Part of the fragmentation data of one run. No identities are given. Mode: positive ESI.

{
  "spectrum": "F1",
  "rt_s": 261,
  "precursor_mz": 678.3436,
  "productMz": [110.0715,120.0807,129.1022,136.0771,157.1312,171.1137,173.1251,175.1186,185.0927,185.1303,187.1079,199.1071,201.1228,228.1313,232.1247,235.1095,236.1098,263.1018,283.1438,303.1618,376.1855,377.1834],
  "i": [363,588,547,789,307,311,658,318,311,265,437,257,462,263,260,999,268,928,272,364,492,396]
}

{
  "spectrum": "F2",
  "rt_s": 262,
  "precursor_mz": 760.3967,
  "productMz": [136.0754,159.0921,211.1427,226.1181,242.1484,245.0903,258.1440,262.1196,269.1254,287.1364,329.1783,329.2100,368.1914,386.1996,400.2188,444.2266,454.2671,471.2928,499.2872,657.3730,685.3608,760.3967],
  "i": [202,480,215,228,285,357,294,694,256,299,359,289,446,358,581,362,267,600,999,256,344,531]
}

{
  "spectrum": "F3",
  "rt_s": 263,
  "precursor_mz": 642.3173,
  "productMz": [120.0816,129.1018,136.0742,153.1017,197.1278,201.1056,207.1119,215.1379,216.1394,225.1221,226.1201,229.1029,233.1612,235.1067,243.1330,244.1339,272.1671,356.2174,376.1680,423.2343,595.2771,596.2866],
  "i": [256,101,125,165,185,312,277,999,128,141,110,255,104,113,457,103,103,124,198,141,167,102]
}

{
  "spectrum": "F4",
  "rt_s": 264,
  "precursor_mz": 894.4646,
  "productMz": [187.1432,188.1469,197.1316,201.1213,215.1375,229.1186,243.1373,274.1173,298.1750,316.1839,344.1794,345.1849,360.2195,385.2417,411.2579,429.2786,443.2580,558.3031,559.3087,657.3780,787.4323,894.4649],
  "i": [999,213,194,197,851,252,292,187,464,677,406,215,235,228,399,191,245,421,183,187,265,447]
}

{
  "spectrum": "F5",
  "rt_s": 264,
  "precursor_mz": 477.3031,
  "productMz": [120.0806,129.1019,136.0760,147.1107,155.0800,183.1462,187.1096,197.1318,199.1785,200.1837,201.1236,207.1142,215.1385,218.1516,221.1277,227.1720,228.1794,249.1248,256.1302,284.1230,285.1296,369.2118],
  "i": [999,359,445,214,452,282,245,236,655,241,346,376,513,255,370,517,222,318,258,871,297,310]
}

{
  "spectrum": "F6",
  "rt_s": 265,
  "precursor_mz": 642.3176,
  "productMz": [110.0718,120.0802,129.1024,136.0761,153.1014,169.0975,197.1286,201.1075,207.1114,215.1383,216.1407,229.1017,229.1094,233.1652,235.1062,243.1339,244.1375,244.1629,298.1744,356.2188,376.1740,595.2821],
  "i": [116,263,188,132,124,139,257,305,236,999,142,209,121,133,135,370,116,189,125,145,143,320]
}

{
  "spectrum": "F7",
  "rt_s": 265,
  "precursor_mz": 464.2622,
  "productMz": [110.0718,120.0802,129.1025,155.0809,155.1177,173.1282,175.1164,183.1120,199.1803,200.1392,201.0885,201.1239,216.0979,242.1896,243.1326,244.1286,254.1207,260.2000,271.1481,329.1812,341.2150,360.1988],
  "i": [450,999,660,243,291,286,573,390,241,581,393,273,340,234,249,224,291,288,231,275,256,581]
}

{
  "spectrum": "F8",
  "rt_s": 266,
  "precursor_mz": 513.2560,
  "productMz": [102.0545,120.0805,121.0852,129.1027,155.0817,158.0920,159.0905,165.1026,173.0912,175.1185,183.0755,191.1172,197.1282,201.0879,201.1214,214.1547,273.1174,274.1186,276.1328,290.1472,437.2118,438.2192],
  "i": [73,999,96,72,156,103,61,104,299,329,63,65,70,109,53,88,139,68,137,112,187,65]
}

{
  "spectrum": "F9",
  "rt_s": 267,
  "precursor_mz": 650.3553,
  "productMz": [110.0711,129.1007,136.0761,175.1189,185.0928,187.1072,199.1075,200.1357,201.1222,213.0871,215.1412,234.1349,235.1158,332.1347,369.2166,581.8204,585.3045,641.3477,641.8505,642.3452,648.3767,650.3549],
  "i": [999,359,371,520,400,189,269,192,168,470,265,458,664,428,188,189,260,565,416,209,209,689]
}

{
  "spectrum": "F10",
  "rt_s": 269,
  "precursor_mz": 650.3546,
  "productMz": [110.0713,120.0799,129.1007,136.0742,147.1136,159.0904,175.1203,183.1448,201.1210,213.0863,229.1196,234.1306,235.1186,244.1643,271.1716,332.1350,376.1523,581.8247,601.3978,641.3507,641.8441,650.3552],
  "i": [999,212,227,270,136,165,245,181,312,443,161,388,495,133,138,258,145,226,139,406,232,708]
}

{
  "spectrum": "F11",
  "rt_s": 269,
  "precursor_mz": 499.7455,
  "productMz": [104.0520,110.0706,120.0824,129.1010,136.0758,137.0799,141.1014,147.1124,156.1019,183.1117,184.0957,187.1067,189.0876,201.1229,202.1263,213.0867,217.0814,229.1198,251.1014,278.1523,279.0961,380.1449],
  "i": [63,100,115,100,440,68,148,131,148,104,90,63,96,999,143,72,204,109,83,166,78,188]
}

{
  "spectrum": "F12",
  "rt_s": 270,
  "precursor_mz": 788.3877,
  "productMz": [120.0809,129.1045,136.0732,155.0765,173.0923,197.1274,201.0876,215.1405,219.1350,226.1235,272.1179,283.1354,286.1358,288.0830,336.1169,342.1979,356.1484,386.1671,391.1580,591.8004,673.3966,788.3875],
  "i": [696,999,342,320,330,334,847,489,316,303,293,303,275,384,679,285,267,261,374,287,285,288]
}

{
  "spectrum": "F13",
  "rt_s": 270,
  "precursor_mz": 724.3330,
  "productMz": [120.0804,136.0770,170.0912,171.1095,173.0920,173.1296,183.0780,201.0859,215.1410,218.0938,246.0890,262.1197,278.1147,302.1392,316.1424,330.1451,348.1522,399.1613,445.1755,462.1982,593.2354,692.3716],
  "i": [999,270,262,340,402,370,328,756,384,477,502,511,277,409,280,329,319,363,402,651,335,298]
}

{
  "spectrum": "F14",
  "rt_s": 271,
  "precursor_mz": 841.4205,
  "productMz": [101.0701,120.0792,201.1222,212.1027,230.1119,248.1612,299.1375,311.1720,317.1450,329.1826,367.2346,398.1623,412.2212,428.2265,430.2319,446.2105,459.2391,549.2988,559.2840,560.2855,577.2910,841.4141],
  "i": [435,482,705,629,571,457,802,540,435,535,412,683,838,419,842,430,659,508,999,410,538,683]
}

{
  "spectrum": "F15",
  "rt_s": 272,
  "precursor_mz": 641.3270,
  "productMz": [102.0525,120.0805,129.1015,130.0656,136.0749,175.0888,185.1270,187.1058,199.1037,199.1787,203.0845,207.1093,215.1372,229.1192,233.1646,242.1496,276.1349,300.1563,328.1847,510.2694,623.3485,624.3575],
  "i": [272,999,329,362,711,515,311,258,248,205,437,221,483,268,332,227,364,232,235,347,288,219]
}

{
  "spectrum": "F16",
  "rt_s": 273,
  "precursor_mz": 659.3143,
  "productMz": [102.0524,110.0698,120.0794,124.0867,130.0658,130.0856,136.0750,143.1161,147.1131,159.0894,183.1484,201.1213,215.1371,235.1134,258.1433,304.1292,405.2177,407.1944,412.7151,429.2502,522.2266,637.2491],
  "i": [123,117,280,150,167,130,999,217,155,184,177,156,239,117,140,122,120,129,121,149,132,134]
}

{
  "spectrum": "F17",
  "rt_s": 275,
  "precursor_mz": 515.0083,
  "productMz": [110.0711,120.0817,129.1013,147.1125,155.0821,159.0910,185.0913,187.1061,195.0856,199.1800,201.1232,213.0878,215.1018,223.1531,229.1163,251.1470,270.1076,271.0588,344.1430,427.1818,428.1844,443.2094],
  "i": [921,338,406,284,183,224,279,656,198,237,999,739,380,175,433,176,184,621,350,285,188,250]
}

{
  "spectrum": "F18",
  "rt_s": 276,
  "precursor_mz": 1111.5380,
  "productMz": [171.1109,276.1345,297.1174,300.1532,428.2192,435.2239,445.2419,446.2387,496.2193,592.3091,639.3015,649.3167,667.3129,795.3573,796.3683,812.3818,909.3872,963.4291,980.4518,1093.5293,1094.5139,1111.5383],
  "i": [74,94,74,103,97,74,178,72,117,75,112,98,118,107,90,80,95,84,185,93,105,999]
}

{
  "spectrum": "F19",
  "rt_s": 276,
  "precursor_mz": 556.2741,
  "productMz": [101.0702,120.0801,129.1029,136.0763,171.1122,173.1274,177.1026,183.1119,183.1489,185.1239,186.0874,187.0725,201.1222,203.1392,205.0954,215.1367,221.0926,226.0817,258.1433,300.1537,365.1843,368.1494],
  "i": [350,999,419,741,590,262,509,269,252,275,328,335,617,357,331,318,249,295,274,399,265,261]
}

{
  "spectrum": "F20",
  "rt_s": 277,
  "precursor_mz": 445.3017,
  "productMz": [110.0712,120.0812,128.1057,129.1007,130.0625,131.0822,136.0769,137.0820,141.0991,158.0930,173.1276,174.1299,175.1164,190.0992,199.1776,201.1216,202.1236,226.1191,244.1302,245.1841,322.1884,359.1507],
  "i": [153,498,143,166,113,84,191,84,83,110,999,151,203,106,113,474,97,109,94,235,109,117]
}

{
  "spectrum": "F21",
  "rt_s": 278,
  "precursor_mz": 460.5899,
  "productMz": [103.0557,110.0711,120.0807,129.1028,144.0796,147.1130,159.1117,162.0909,197.1264,207.1126,208.1147,215.1376,219.1103,226.1180,226.1529,233.1630,235.1067,244.1282,244.1646,249.1226,277.1180,334.1382],
  "i": [88,126,946,440,86,115,133,150,106,999,163,276,94,229,82,82,328,262,325,151,112,85]
}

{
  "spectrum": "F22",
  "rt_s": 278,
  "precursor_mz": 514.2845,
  "productMz": [110.0711,129.1017,143.0811,147.1127,155.0802,173.1287,183.1126,185.0921,187.1076,191.0844,201.1232,202.1275,213.0872,228.1352,229.1193,244.1639,301.1855,326.1741,343.1623,344.1435,429.2761,441.1960],
  "i": [319,325,247,159,156,252,128,245,220,193,999,149,768,133,350,149,182,122,134,215,135,248]
}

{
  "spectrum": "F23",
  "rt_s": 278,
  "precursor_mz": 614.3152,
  "productMz": [110.0717,120.0803,129.1014,130.0870,136.0758,143.1181,147.1110,159.0794,183.1444,199.1101,201.1217,215.1373,216.0959,229.1148,240.1321,243.1335,258.1070,258.1417,276.1573,313.1937,355.1635,576.3162],
  "i": [666,466,999,286,652,231,242,195,195,221,226,252,506,315,396,206,250,303,411,219,214,218]
}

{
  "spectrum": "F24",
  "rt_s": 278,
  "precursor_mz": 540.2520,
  "productMz": [110.0712,120.0806,121.0814,129.1016,136.0754,145.0584,197.1255,201.1251,203.1396,215.1367,226.1181,233.1632,244.1272,253.0898,320.1251,357.2090,366.1782,373.1723,427.1868,483.7299,484.2328,488.2018],
  "i": [623,999,223,235,152,91,85,90,98,162,137,115,81,281,277,87,135,86,120,80,84,118]
}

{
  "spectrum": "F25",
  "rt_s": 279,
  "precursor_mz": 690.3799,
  "productMz": [120.0800,129.1019,136.0744,159.0888,159.1128,187.1057,207.1139,215.1362,226.1198,235.1073,243.1336,244.1288,244.1648,277.1191,316.1625,364.1489,462.2351,477.2332,561.3001,586.3571,674.3838,690.3832],
  "i": [832,372,234,232,366,394,253,229,232,456,233,290,999,422,375,270,238,277,300,195,235,864]
}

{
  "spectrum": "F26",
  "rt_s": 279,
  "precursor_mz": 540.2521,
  "productMz": [110.0708,120.0803,129.1017,136.0755,145.0627,181.1081,183.1504,215.1403,226.1153,229.1190,233.1627,244.1288,245.0798,251.1513,253.0915,292.1257,320.1260,355.1600,366.1777,373.1730,483.7295,488.1996],
  "i": [592,999,217,82,175,93,101,97,141,96,115,88,94,89,199,99,240,78,143,102,118,89]
}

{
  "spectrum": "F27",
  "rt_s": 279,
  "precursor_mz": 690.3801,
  "productMz": [120.0810,129.1022,136.0763,159.1121,187.1066,207.1106,215.1392,226.1176,235.1071,243.1355,244.1299,244.1651,249.1236,277.1166,316.1653,364.1512,390.2005,477.2325,561.3007,657.3998,674.3821,690.3851],
  "i": [999,557,254,420,363,542,447,296,426,257,364,992,279,286,288,257,243,249,355,215,214,640]
}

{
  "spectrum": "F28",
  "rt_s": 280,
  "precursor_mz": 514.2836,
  "productMz": [110.0719,120.0805,129.1024,130.0863,143.0808,147.1138,155.0806,173.1272,183.1128,185.0915,187.1089,191.0852,201.1223,213.0857,215.1044,229.1191,244.1644,301.1859,343.1592,344.1418,429.2826,441.1969],
  "i": [296,623,385,178,227,196,240,367,209,490,188,194,999,532,206,475,278,191,237,343,236,269]
}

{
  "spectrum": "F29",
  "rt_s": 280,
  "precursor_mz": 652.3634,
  "productMz": [110.0729,120.0803,129.1015,136.0755,155.0811,175.1164,181.0966,185.1644,199.1064,201.1210,213.1581,215.1393,226.1096,227.1024,249.1193,288.2028,314.2039,340.1823,495.7650,496.2643,546.7870,650.3486],
  "i": [241,172,248,210,239,226,186,712,464,189,999,260,175,598,175,246,190,352,328,206,228,200]
}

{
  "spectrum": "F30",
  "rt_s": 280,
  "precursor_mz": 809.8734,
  "productMz": [110.0708,120.0815,136.0731,183.1478,185.0567,199.1765,201.1240,203.1015,245.1329,251.1408,320.1246,366.1792,511.2495,586.2805,643.2880,643.7867,644.2914,650.3434,708.8116,709.7862,738.3506,809.8697],
  "i": [583,888,324,342,296,277,305,403,335,300,807,423,245,296,999,617,303,261,367,255,247,821]
}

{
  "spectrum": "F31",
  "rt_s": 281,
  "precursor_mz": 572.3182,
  "productMz": [110.0709,120.0805,129.1009,136.0751,157.1333,159.0905,185.1280,185.1638,201.1223,211.1438,213.1587,214.1183,217.1319,223.1071,246.0904,249.1601,251.1040,255.1447,345.1634,438.2289,516.2919,517.2933],
  "i": [367,504,408,638,533,311,802,653,737,262,528,743,260,784,321,285,306,679,343,277,999,263]
}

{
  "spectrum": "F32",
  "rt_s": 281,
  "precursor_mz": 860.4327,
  "productMz": [141.0636,187.1058,201.1281,213.0868,215.1056,218.1507,226.1541,229.1134,344.1375,415.1819,426.1964,430.2310,487.2529,577.7841,578.2897,578.7920,598.2943,616.2965,663.3275,725.3631,812.4037,843.4184],
  "i": [307,270,457,771,276,549,364,414,309,390,508,318,704,999,658,367,293,429,312,328,290,640]
}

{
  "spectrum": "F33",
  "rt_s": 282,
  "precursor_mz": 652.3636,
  "productMz": [102.0576,110.0698,120.0802,129.1023,136.0760,147.1119,173.1269,175.1181,183.1124,185.1650,197.1288,199.1081,201.1246,213.1579,215.1388,229.1189,288.1994,340.1851,495.7660,546.2858,546.8027,643.3619],
  "i": [390,767,648,573,697,387,463,416,385,999,396,605,634,966,469,432,603,385,705,495,430,379]
}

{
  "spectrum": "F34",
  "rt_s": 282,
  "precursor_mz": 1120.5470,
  "productMz": [223.1090,251.1004,287.1372,370.1702,380.1454,381.1482,398.1669,399.1658,480.2092,493.2280,497.2354,511.2461,610.3162,611.3121,628.3275,629.3322,741.4183,890.3856,891.3888,989.4485,990.4637,1120.5490],
  "i": [77,125,80,76,363,86,320,94,80,119,274,84,78,76,999,287,160,113,78,199,109,408]
}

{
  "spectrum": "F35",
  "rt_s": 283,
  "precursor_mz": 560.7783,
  "productMz": [110.0706,120.0819,129.1010,136.0750,185.0927,201.1240,213.0858,215.1412,223.1070,224.1099,230.1179,231.1682,233.1639,242.1487,251.1014,261.1570,270.1091,287.1328,370.1736,380.1443,398.1672,493.2274],
  "i": [115,420,195,277,168,169,283,143,999,213,124,121,121,122,522,140,203,389,125,407,326,132]
}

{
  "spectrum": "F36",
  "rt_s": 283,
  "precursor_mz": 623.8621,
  "productMz": [213.1596,540.0073,558.0162,622.0281],
  "i": [44,115,55,999]
}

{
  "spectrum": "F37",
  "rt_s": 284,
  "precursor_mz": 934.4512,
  "productMz": [201.1212,247.0737,286.1397,316.1482,373.1707,389.1840,532.2067,544.2043,562.2132,601.2250,601.2705,602.2308,619.2363,704.3235,705.3290,714.3093,715.3172,732.3250,733.3286,845.4017,846.3948,934.4560],
  "i": [230,282,254,599,199,233,229,235,373,415,383,291,446,599,217,415,259,999,281,413,258,592]
}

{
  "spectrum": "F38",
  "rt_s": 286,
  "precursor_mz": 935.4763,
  "productMz": [129.1019,147.1113,200.1399,202.0850,228.1333,242.1823,260.1938,316.1487,386.2060,601.2267,613.3237,619.2370,701.3323,704.3297,714.3134,732.3206,733.3167,757.8514,814.9010,871.9186,926.9628,935.4780],
  "i": [275,69,72,72,88,75,59,108,64,82,96,116,58,62,60,101,71,58,76,105,68,999]
}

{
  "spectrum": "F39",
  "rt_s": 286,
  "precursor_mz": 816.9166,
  "productMz": [120.0804,129.0998,161.0745,188.1029,198.0864,215.1384,229.1479,244.1647,303.1117,336.1208,386.1490,404.1595,449.2050,470.2606,471.2599,489.2462,499.2323,517.2417,520.2712,548.2731,599.2877,616.3063],
  "i": [128,150,169,135,193,186,134,792,222,172,225,306,130,999,345,177,207,282,134,167,166,147]
}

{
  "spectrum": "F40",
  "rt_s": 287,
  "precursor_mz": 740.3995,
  "productMz": [120.0791,129.1026,136.0752,171.1138,183.1501,201.1243,211.1451,215.1397,217.1187,229.1167,298.1764,300.1555,314.6747,387.2705,411.2546,427.2528,496.3504,506.3332,524.3397,628.3370,685.4350,740.4000],
  "i": [236,173,324,278,330,354,186,228,999,194,173,288,174,317,242,462,177,191,191,285,186,300]
}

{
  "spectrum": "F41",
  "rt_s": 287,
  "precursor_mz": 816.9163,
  "productMz": [120.0810,188.1019,198.0837,215.1385,216.0994,226.1543,237.1207,243.1335,244.1652,303.1102,311.1685,331.1948,336.1213,386.1480,404.1561,435.1831,449.2008,470.2603,471.2582,499.2303,517.2448,569.3320],
  "i": [177,225,171,300,357,189,208,212,821,183,229,244,406,239,190,174,174,999,278,250,182,187]
}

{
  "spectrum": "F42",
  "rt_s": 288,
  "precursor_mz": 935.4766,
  "productMz": [129.1021,147.1114,200.1415,201.1209,258.1427,273.1193,286.1393,316.1504,516.2224,601.2223,601.2835,619.2405,686.3173,714.2975,715.3160,719.3510,732.3138,815.3822,845.3985,921.9944,932.5364,935.4772],
  "i": [173,115,127,148,119,211,178,150,123,228,156,155,121,137,143,120,241,126,139,117,120,999]
}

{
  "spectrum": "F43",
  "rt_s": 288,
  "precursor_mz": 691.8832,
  "productMz": [110.0705,120.0822,129.1007,143.1176,171.1089,173.1288,195.0903,199.1767,201.1206,226.1174,229.1174,286.1030,300.1917,429.2222,467.7591,468.2609,517.2276,518.2814,532.2764,538.2246,541.2825,651.2924],
  "i": [640,893,497,543,508,996,592,445,999,500,945,451,771,478,695,521,459,516,578,621,779,798]
}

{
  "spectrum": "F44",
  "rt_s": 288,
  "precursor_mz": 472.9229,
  "productMz": [110.0731,115.0884,120.0804,129.1008,133.0645,136.0748,141.1037,159.0735,175.1180,185.0876,199.0669,203.1116,215.1431,226.1080,235.1068,253.0885,267.1129,274.1026,281.1140,299.0912,362.1528,367.2349],
  "i": [614,270,999,378,306,298,282,470,357,329,300,308,424,306,388,396,290,393,316,308,313,280]
}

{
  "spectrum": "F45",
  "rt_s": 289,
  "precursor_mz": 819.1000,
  "productMz": [120.0825,129.1015,169.1340,197.1274,215.1377,217.1307,237.1230,242.1116,244.1272,244.1642,265.1158,327.2012,331.1968,336.1196,355.1559,380.1436,386.1454,437.1659,470.2611,486.2314,508.2368,536.2359],
  "i": [294,327,412,692,343,358,999,530,255,586,463,241,480,322,366,290,258,439,415,239,328,273]
}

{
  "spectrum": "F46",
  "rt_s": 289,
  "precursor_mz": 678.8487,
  "productMz": [110.0699,120.0808,129.1026,136.0762,159.0901,160.0929,183.1472,187.1083,188.0711,201.1222,205.0940,211.1445,216.0965,226.1281,260.1017,302.1102,319.1352,548.2772,564.3187,590.2914,626.3395,654.3295],
  "i": [202,236,299,672,999,179,178,258,724,260,295,161,249,245,170,188,221,192,167,178,163,198]
}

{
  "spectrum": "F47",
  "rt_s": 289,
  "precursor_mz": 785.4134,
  "productMz": [110.0740,120.0810,129.1023,136.0758,155.0797,169.1329,185.0898,201.1215,229.1545,242.1131,251.1022,270.1774,279.0948,280.1624,327.1976,331.1973,336.1184,337.1232,340.1859,407.1904,472.2743,657.3949],
  "i": [399,473,406,422,380,796,465,431,570,391,393,441,585,519,585,602,999,490,425,748,733,372]
}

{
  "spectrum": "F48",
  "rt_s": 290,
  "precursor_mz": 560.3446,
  "productMz": [104.0558,110.0710,120.0802,132.1019,136.0769,143.1181,159.0918,175.0866,196.1455,197.1284,199.1788,201.1226,203.0823,203.1368,214.1572,227.1733,242.1444,245.1816,380.1449,481.2532,508.2557,509.2549],
  "i": [214,360,362,381,320,230,296,230,217,284,891,380,272,250,228,999,230,195,215,208,202,222]
}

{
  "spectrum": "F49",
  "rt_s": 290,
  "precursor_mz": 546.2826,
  "productMz": [120.0804,129.1023,130.0646,132.0799,136.0753,159.0912,160.0930,170.0590,173.1273,175.1188,186.1268,193.0944,201.1216,209.0912,213.0874,215.1405,226.1174,237.1215,241.1331,258.1583,373.1898,416.2946],
  "i": [255,379,263,219,349,999,216,533,134,127,180,122,127,133,177,184,253,599,152,256,158,133]
}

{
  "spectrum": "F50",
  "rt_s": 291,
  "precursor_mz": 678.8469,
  "productMz": [110.0725,120.0806,129.1019,136.0759,159.0902,171.1119,187.1447,188.0692,189.0726,199.1105,201.1229,205.0936,215.1399,217.0794,229.1164,229.1543,231.0989,281.1296,285.0812,319.1372,433.2296,548.2858],
  "i": [707,999,433,510,530,367,429,779,403,326,812,512,455,391,342,401,367,401,389,371,310,395]
}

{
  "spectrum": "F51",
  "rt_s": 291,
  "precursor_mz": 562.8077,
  "productMz": [110.0718,120.0807,129.1011,132.0986,136.0760,159.0936,173.1301,175.0898,175.1214,197.1290,199.1791,201.1233,203.0820,215.1410,217.1348,223.1054,227.1034,227.1743,229.1215,358.2185,431.7066,508.2566],
  "i": [491,999,343,428,589,418,478,323,325,525,343,448,355,380,325,490,345,824,460,321,345,335]
}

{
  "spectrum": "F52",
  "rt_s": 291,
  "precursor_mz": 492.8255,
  "productMz": [110.0698,120.0806,129.1048,136.0767,158.0953,159.0905,171.1103,185.1642,187.1420,197.1280,201.1197,211.1418,211.1744,213.1576,215.1365,241.1293,257.1630,258.1468,272.1653,275.1664,339.2078,414.1845],
  "i": [564,999,340,232,308,271,375,796,304,271,378,250,232,279,353,248,597,349,472,316,281,234]
}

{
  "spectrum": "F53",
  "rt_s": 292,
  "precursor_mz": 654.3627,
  "productMz": [110.0709,120.0798,129.1037,136.0752,157.1332,158.1356,173.1271,175.1186,185.1273,186.1292,197.1306,201.1205,215.1373,229.1174,243.1363,244.1656,300.1535,321.1499,342.2000,413.2381,439.2341,540.2793],
  "i": [136,302,133,409,999,132,175,254,920,146,190,260,130,404,165,147,282,145,132,316,138,255]
}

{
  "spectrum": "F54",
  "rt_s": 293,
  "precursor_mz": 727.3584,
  "productMz": [110.0711,120.0804,127.0883,129.1027,136.0748,155.0814,159.0886,175.1189,201.1208,215.1414,227.1750,229.1542,237.1249,243.1346,248.1610,252.1350,258.1545,383.1676,440.1954,498.2941,598.9683,599.3021],
  "i": [399,614,201,197,999,329,460,183,267,179,188,201,250,181,218,281,235,232,201,200,183,315]
}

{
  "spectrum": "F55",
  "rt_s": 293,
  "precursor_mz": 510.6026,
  "productMz": [110.0697,120.0804,129.1031,136.0758,159.0898,171.1485,175.1186,190.0953,200.1377,207.1153,226.1181,229.1161,233.1642,244.1290,251.1030,254.1158,261.1610,283.1471,305.1576,322.1865,341.1461,435.2684],
  "i": [295,999,937,348,237,769,688,272,246,233,562,358,506,243,245,254,248,342,264,370,254,241]
}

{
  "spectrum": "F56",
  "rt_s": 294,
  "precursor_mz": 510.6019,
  "productMz": [110.0706,120.0811,129.1023,130.0847,136.0755,159.0897,171.1483,175.1169,185.1642,190.0982,201.1235,226.1181,229.1130,229.1550,233.1646,244.1251,251.1028,261.1597,305.1588,322.1879,323.1355,435.2691],
  "i": [228,755,999,222,550,233,652,379,221,255,283,441,231,211,221,196,295,192,282,381,186,268]
}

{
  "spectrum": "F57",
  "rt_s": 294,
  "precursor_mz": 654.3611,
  "productMz": [120.0800,129.1006,136.0715,157.1324,159.0879,175.1158,185.1291,201.1244,226.1221,229.1175,231.1114,243.1340,244.1665,300.1555,321.1599,342.2078,374.1264,413.2349,439.2430,540.2791,651.3572,654.3583],
  "i": [585,310,464,999,429,642,726,713,301,854,313,335,582,474,318,345,321,473,306,486,314,410]
}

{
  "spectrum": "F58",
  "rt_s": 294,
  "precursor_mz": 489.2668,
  "productMz": [110.0706,120.0804,121.0829,129.1015,143.1174,159.0924,175.0872,199.1803,201.1228,209.0975,213.0484,215.1335,226.1153,227.1391,229.1188,229.1542,230.0777,234.1222,244.1314,245.1306,262.1190,375.2170],
  "i": [406,999,217,417,221,413,261,239,253,266,250,356,302,273,329,305,427,329,266,283,259,310]
}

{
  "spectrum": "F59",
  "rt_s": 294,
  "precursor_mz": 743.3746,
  "productMz": [110.0701,120.0618,120.0792,129.1011,136.0755,157.0934,159.0921,171.1147,175.1158,201.1249,229.1216,233.0953,243.1307,315.1717,315.6782,344.1427,357.1740,474.2735,531.2972,628.3364,629.3502,741.4114],
  "i": [263,217,417,537,999,261,324,265,442,761,220,238,230,238,240,414,227,212,312,659,261,251]
}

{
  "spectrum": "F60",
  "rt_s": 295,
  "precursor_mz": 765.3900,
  "productMz": [110.0699,120.0803,136.0742,171.1476,175.1184,187.0705,187.1058,193.0992,200.1383,201.0901,213.0887,215.1370,216.1415,227.1020,229.1517,243.1338,300.1575,326.1719,435.2208,598.2488,618.3228,765.3965],
  "i": [408,775,584,384,338,459,353,362,329,318,639,999,360,448,329,709,825,325,496,336,472,509]
}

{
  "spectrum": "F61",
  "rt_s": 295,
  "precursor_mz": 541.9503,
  "productMz": [104.0520,110.0721,120.0809,129.1022,130.0865,136.0753,147.1111,159.0928,183.1140,183.1491,185.1281,201.1225,202.1266,215.1400,217.1351,226.1189,229.1183,251.1028,268.1456,278.1537,312.1311,531.3297],
  "i": [176,395,553,614,201,999,295,178,171,178,174,755,157,142,150,186,366,160,235,193,145,146]
}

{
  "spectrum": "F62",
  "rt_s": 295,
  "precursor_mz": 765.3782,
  "productMz": [110.0729,120.0812,129.1003,136.0757,166.0972,173.1276,196.1441,214.1604,215.1384,217.0831,217.1097,227.1019,229.1526,233.1266,235.1142,240.1318,243.1349,300.1586,301.1523,417.2145,503.2916,763.3764],
  "i": [465,430,446,574,342,474,386,347,886,423,342,655,432,347,363,504,999,493,345,342,361,340]
}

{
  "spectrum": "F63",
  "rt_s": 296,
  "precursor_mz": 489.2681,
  "productMz": [120.0797,129.1023,130.0862,136.0759,159.0900,172.1138,173.0948,183.1104,185.0546,188.0713,201.1224,215.1354,217.1347,223.1165,226.1169,229.1181,230.0752,234.1199,243.1304,244.1230,347.2353,377.1789],
  "i": [999,411,233,349,229,300,255,316,233,268,519,270,280,229,470,324,428,355,288,292,233,241]
}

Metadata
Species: Mus musculus
Acquired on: maXis
Preparation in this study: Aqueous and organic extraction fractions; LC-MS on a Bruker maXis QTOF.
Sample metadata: extract: aqueous
Title: Mouse dataset
MassIVE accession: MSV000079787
